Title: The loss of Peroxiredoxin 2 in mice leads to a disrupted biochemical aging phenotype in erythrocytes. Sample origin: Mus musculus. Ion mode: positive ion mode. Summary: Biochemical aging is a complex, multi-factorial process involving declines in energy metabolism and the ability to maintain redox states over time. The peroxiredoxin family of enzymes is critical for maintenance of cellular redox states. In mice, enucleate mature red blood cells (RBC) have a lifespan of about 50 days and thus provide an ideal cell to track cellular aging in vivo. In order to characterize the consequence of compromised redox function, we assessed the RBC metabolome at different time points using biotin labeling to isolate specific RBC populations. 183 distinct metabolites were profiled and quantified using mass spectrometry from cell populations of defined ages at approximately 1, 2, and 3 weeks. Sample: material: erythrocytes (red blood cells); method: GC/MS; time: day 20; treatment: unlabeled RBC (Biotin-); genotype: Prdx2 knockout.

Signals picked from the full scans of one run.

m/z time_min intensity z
87.3 4.47 1.4e5 -
144.2 4.47 1.4e5 -
177.2 4.47 1.4e5 -
57.1 4.47 1.3e5 -
55.2 4.47 1.2e5 -
107.0 4.47 1.1e5 -
63.0 4.47 1.0e5 -
130.1 4.47 1.0e5 -
221.2 4.47 9.7e4 -
88.2 4.47 8.8e4 -
61.1 4.47 7.9e4 -
287.1 4.47 7.8e4 -
197.1 4.47 7.5e4 -
225.3 4.48 1.6e5 -
187.6 4.48 1.1e5 -
209.2 4.49 7.5e4 -
206.4 4.49 1.2e5 -
187.9 4.55 9.3e4 -
52.3 4.56 6.3e4 -
206.5 4.57 1.1e5 -
56.1 4.57 9.0e4 -
170.3 4.58 7.2e4 -
267.1 4.58 6.8e4 -
190.7 4.60 7.7e4 -
131.1 4.61 1.6e5 1
145.0 4.61 9.7e4 -
217.4 4.61 8.1e4 1
145.8 4.62 9.8e4 -
65.8 4.62 7.9e4 -
72.2 4.63 2.0e5 -
170.0 4.63 6.4e4 -
52.3 4.64 6.3e4 -
192.1 4.65 1.7e5 -
193.0 4.65 1.1e5 -
163.0 4.65 1.4e5 -
278.3 4.65 8.0e4 -
191.1 4.66 1.2e5 -
102.9 4.66 6.6e4 -
134.0 4.66 6.4e4 -
209.2 4.66 8.9e4 -
281.4 4.67 9.5e4 -
131.2 4.69 8.4e4 -
59.1 4.70 2.9e5 -
142.3 4.70 2.6e5 -
203.2 4.70 2.0e5 -
101.1 4.70 1.8e5 -
187.6 4.70 1.4e5 -
102.8 4.70 1.0e5 -
88.1 4.70 7.5e4 -
141.2 4.70 6.8e4 -
71.2 4.70 1.6e5 -
57.1 4.70 1.5e5 -
61.1 4.70 1.1e5 -
140.6 4.70 7.3e4 -
103.1 4.71 8.0e4 -
51.2 4.73 1.5e5 -
267.1 4.73 8.6e4 -
142.2 4.73 8.6e4 -
104.1 4.74 2.9e5 -
269.1 4.74 2.9e5 -
61.1 4.74 2.2e5 -
144.1 4.74 2.2e5 -
125.2 4.74 2.1e5 -
96.0 4.74 1.8e5 -
62.2 4.74 1.7e5 -
64.1 4.74 1.7e5 -
168.9 4.74 1.7e5 -
90.0 4.74 1.7e5 -
82.0 4.74 1.5e5 -
98.1 4.74 1.3e5 -
268.1 4.74 1.2e5 -
111.1 4.74 1.1e5 -
80.1 4.74 9.7e4 -
89.1 4.74 8.8e4 -
108.0 4.74 8.1e4 -
180.3 4.74 7.2e4 -
97.1 4.74 2.9e5 -
145.1 4.74 2.6e5 -
60.1 4.74 2.6e5 -
82.4 4.74 2.6e5 -
53.2 4.74 2.5e5 -
135.1 4.74 1.9e5 -
193.0 4.74 1.8e5 -
254.2 4.74 1.7e5 -
106.1 4.74 1.6e5 -
195.4 4.74 1.5e5 -
96.1 4.74 1.5e5 -
146.4 4.74 1.5e5 -
185.2 4.74 1.4e5 -
241.1 4.74 1.4e5 1
112.0 4.74 1.2e5 -
194.0 4.74 1.1e5 -
134.1 4.74 1.1e5 -
52.2 4.74 1.0e5 -
210.2 4.74 9.5e4 -
67.0 4.74 9.5e4 -
105.1 4.74 9.1e4 -
165.0 4.74 8.9e4 -
92.3 4.74 8.0e4 -
179.1 4.74 6.2e4 -
